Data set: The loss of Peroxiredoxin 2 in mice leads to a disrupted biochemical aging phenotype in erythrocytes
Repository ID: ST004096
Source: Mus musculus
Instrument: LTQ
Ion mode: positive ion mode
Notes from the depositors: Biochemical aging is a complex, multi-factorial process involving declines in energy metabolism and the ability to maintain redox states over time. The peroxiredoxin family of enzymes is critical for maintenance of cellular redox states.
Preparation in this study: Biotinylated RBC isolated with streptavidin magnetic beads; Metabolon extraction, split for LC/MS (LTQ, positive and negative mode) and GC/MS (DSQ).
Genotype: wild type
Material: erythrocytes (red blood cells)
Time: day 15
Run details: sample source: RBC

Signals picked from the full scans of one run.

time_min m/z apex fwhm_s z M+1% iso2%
4.74 594.2 1.7e5 2 - - -
4.74 603.0 1.6e5 2 1 57 -
4.74 595.1 1.2e5 2 1 52 19
4.74 394.5 9.3e4 7 - - -
4.74 484.2 8.8e4 2 1 32 7
4.75 611.8 2.5e5 2 - - -
4.75 612.8 1.8e5 2 - - -
4.75 760.3 1.0e5 2 1 66 -
4.76 620.7 3.1e5 2 1 44 -
4.76 771.2 9.9e4 2 1 35 -
4.76 629.4 2.6e5 2 - - -
4.76 630.3 1.7e5 2 1 43 28
4.76 622.5 1.2e5 2 1 15 -
4.76 626.0 9.7e4 2 1 54 -
4.76 782.1 7.8e4 2 - - -
4.77 638.2 3.8e5 2 1 42 27
4.77 793.3 1.5e5 2 1 26 -
4.77 528.3 9.7e4 2 1 37 19
4.78 647.1 3.0e5 2 - - -
4.78 648.1 2.5e5 2 - - -
4.78 804.2 1.3e5 2 1 80 -
4.78 543.1 1.3e5 2 1 34 -
4.78 542.3 1.3e5 2 - - -
4.78 815.3 1.1e5 4 - - -
4.78 643.5 8.6e4 2 1 54 -
4.78 655.9 4.6e5 2 1 51 20
4.78 549.5 2.4e5 2 - - -
4.78 550.3 1.8e5 2 1 37 14
4.78 652.3 1.3e5 2 1 50 -
4.78 171.1 1.2e5 2 - - -
4.78 810.9 8.5e4 2 1 36 26
4.78 188.0 8.4e4 2 - - -
4.79 664.7 3.8e5 2 - - -
4.79 674.4 2.8e5 2 - - -
4.79 665.6 2.8e5 2 1 55 13
4.79 556.9 2.1e5 2 - - -
4.79 557.7 1.7e5 2 1 56 21
4.79 826.2 1.5e5 2 1 56 -
4.79 654.2 1.0e5 2 - - -
4.79 158.2 9.2e4 2 - - -
4.79 651.1 8.8e4 2 - - -
4.79 828.4 8.2e4 2 - - -
4.79 662.1 8.0e4 2 - - -
4.80 571.8 4.1e5 2 1 46 17
4.80 673.4 4.0e5 2 - - -
4.80 564.3 3.1e5 2 - - -
4.80 675.5 2.1e5 2 - - -
4.80 565.1 1.9e5 2 - - -
4.80 670.1 1.7e5 2 1 36 -
4.80 678.8 1.7e5 2 1 39 -
4.80 837.3 1.4e5 2 - - -
4.80 565.8 1.1e5 2 - - -
4.80 576.2 8.6e4 2 - - -
4.80 561.5 8.6e4 2 - - -
4.80 671.9 8.2e4 2 - - -
4.80 661.3 7.8e4 4 - - -
4.80 579.0 4.7e5 2 1 52 29
4.80 691.0 4.4e5 2 1 67 -
4.80 682.3 4.2e5 2 - - -
4.80 683.2 3.4e5 2 - - -
4.80 684.1 2.5e5 2 1 35 -
4.80 859.3 1.8e5 2 1 54 25
4.80 687.5 1.5e5 1 1 60 -
4.80 576.6 1.2e5 3 1 59 -
4.80 244.2 1.1e5 2 - - -
4.80 680.7 1.0e5 2 - - -
4.81 699.9 4.6e5 2 - - -
4.81 586.3 4.5e5 2 1 59 -
4.81 700.9 3.4e5 2 1 53 16
4.81 693.0 2.6e5 2 1 14 -
4.81 587.9 1.6e5 2 1 32 -
4.81 870.2 1.5e5 2 - - -
4.81 256.0 1.5e5 3 1 20 23
4.81 696.3 1.5e5 2 - - -
4.81 590.5 1.1e5 3 - - -
4.81 686.1 1.0e5 2 - - -
4.81 583.4 9.6e4 2 - - -
4.81 705.1 8.7e4 2 - - -
4.82 616.2 2.6e6 2 1 39 10
4.82 593.7 5.4e5 2 1 51 -
4.82 708.7 4.0e5 2 1 62 -
4.82 614.3 2.9e5 2 - - -
4.82 710.6 2.6e5 2 1 30 -
4.82 714.1 1.9e5 2 1 32 -
4.82 591.1 1.6e5 2 - - -
4.82 694.9 1.3e5 2 - - -
4.82 707.3 9.6e4 2 - - -
4.82 882.6 8.6e4 2 1 84 -
4.82 589.8 8.3e4 2 - - -
4.82 608.4 7.3e5 2 - - -
4.82 601.0 5.7e5 2 1 50 -
4.82 726.3 5.2e5 2 1 62 -
4.82 717.5 4.3e5 2 1 71 -
4.82 602.6 2.6e5 2 - - -
4.82 610.5 1.1e5 3 - - -
4.82 605.6 1.1e5 2 1 63 -
4.82 448.1 1.0e5 2 - - -
4.82 903.3 1.0e5 2 1 77 -
4.82 914.2 9.7e4 2 1 75 -
4.82 604.5 9.5e4 2 - - -
4.82 716.0 9.3e4 2 - - -
4.82 722.7 9.1e4 2 1 68 -
4.82 906.0 8.7e4 2 - - -
4.82 729.5 8.1e4 2 - - -
4.83 622.9 4.7e5 1 - - -
4.83 735.2 4.3e5 2 1 56 -
4.83 743.9 4.2e5 1 1 69 -
4.83 623.8 4.0e5 2 1 39 18
4.83 731.8 1.8e5 2 1 43 -
4.83 620.3 1.8e5 2 - - -
4.83 613.2 1.7e5 3 - - -
4.83 724.7 1.2e5 2 - - -
4.83 740.4 1.1e5 2 1 51 -
4.83 925.4 1.0e5 1 - - -
4.84 630.5 5.0e5 2 - - -
4.84 631.1 4.1e5 3 1 30 25
4.84 752.8 3.8e5 2 1 60 -
4.84 638.4 2.9e5 2 - - -
4.84 632.1 2.8e5 2 1 37 -
4.84 763.3 2.5e5 2 1 22 -
4.84 754.4 2.1e5 2 1 29 25
4.84 634.8 1.9e5 2 1 41 -
4.84 758.2 1.8e5 2 1 24 -
4.84 628.1 1.5e5 2 - - -
4.84 749.1 1.5e5 2 - - -
4.84 627.2 1.5e5 2 - - -
4.84 936.3 1.3e5 2 - - -
4.84 621.7 1.2e5 2 - - -
4.84 645.0 4.1e5 2 1 65 -
4.84 637.7 3.9e5 2 - - -
4.84 770.4 3.7e5 2 1 50 -
4.84 761.5 3.1e5 2 - - -
4.84 646.5 2.6e5 2 - - -
4.84 779.1 2.3e5 2 - - -
4.84 642.4 1.7e5 4 - - -
4.84 549.7 1.6e5 2 1 41 22
4.84 643.6 1.3e5 2 - - -
4.84 766.8 1.1e5 2 - - -
4.85 652.3 5.4e5 2 - - -
4.85 659.6 4.2e5 2 1 60 -
4.85 787.9 2.4e5 2 1 48 -
4.85 568.1 2.2e5 2 - - -
4.85 568.8 1.8e5 2 - - -
4.85 562.3 1.7e5 2 1 52 -
4.85 675.8 1.5e5 2 - - -
4.85 649.6 1.3e5 2 - - -
4.85 642.2 1.3e5 3 - - -
4.85 664.1 1.1e5 2 1 61 -
4.85 656.6 9.3e4 2 - - -
4.85 650.8 9.3e4 2 - - -
4.85 655.4 9.2e4 2 - - -
4.85 657.4 8.4e4 2 - - -
4.85 665.8 8.1e4 2 1 47 -
4.85 784.5 7.9e4 2 1 37 -
4.85 658.4 7.6e4 3 - - -
4.85 681.8 4.1e5 2 1 30 -
4.85 667.1 4.1e5 2 1 52 22
4.85 674.5 3.9e5 2 1 36 -
4.85 580.7 3.4e5 1 1 54 18
4.85 587.0 2.8e5 1 - - -
4.85 593.2 2.1e5 2 - - -
4.85 574.4 2.1e5 2 - - -
4.85 796.8 2.0e5 2 1 57 -
4.85 805.5 1.9e5 2 1 72 -
4.85 814.4 1.3e5 2 1 65 26
4.85 671.7 1.2e5 2 1 45 12
4.85 823.1 1.0e5 1 - - -
4.85 811.1 8.7e4 2 1 33 14
4.85 680.7 8.5e4 1 - - -
4.86 688.9 2.4e5 2 - - -
4.86 696.3 2.2e5 2 - - -
4.86 593.9 1.6e5 2 1 52 -
4.86 703.7 1.5e5 2 - - -
4.86 599.4 1.5e5 2 - - -
4.86 600.2 1.4e5 2 - - -
4.86 290.3 1.4e5 3 1 29 -
4.86 704.6 1.1e5 2 - - -
4.86 612.0 9.5e4 2 - - -
4.86 601.3 9.3e4 2 - - -
4.86 690.8 8.8e4 2 - - -
4.86 831.9 8.2e4 1 - - -
4.87 618.4 1.9e5 2 - - -
4.87 619.3 1.3e5 2 - - -
4.87 624.6 1.1e5 2 - - -
4.87 718.6 1.0e5 2 - - -
4.87 411.7 8.1e4 6 1 28 -
4.88 625.9 8.1e4 2 1 30 -
4.88 186.2 4.5e5 1 1 17 -
4.92 225.2 1.6e5 2 1 19 -
4.92 218.1 8.5e4 2 - - -
4.93 288.3 3.2e5 2 1 20 -
4.93 344.3 1.2e5 2 - - -
4.93 304.2 8.5e4 2 - - -
4.94 498.2 8.4e4 2 1 22 -
4.94 542.2 9.3e4 2 1 31 -
4.95 377.3 9.4e4 2 1 29 -
4.96 347.0 1.9e5 2 1 35 11
4.96 346.1 9.6e4 2 - - -
5.00 411.7 8.7e4 9 - - -
5.04 248.0 2.6e5 2 1 21 19
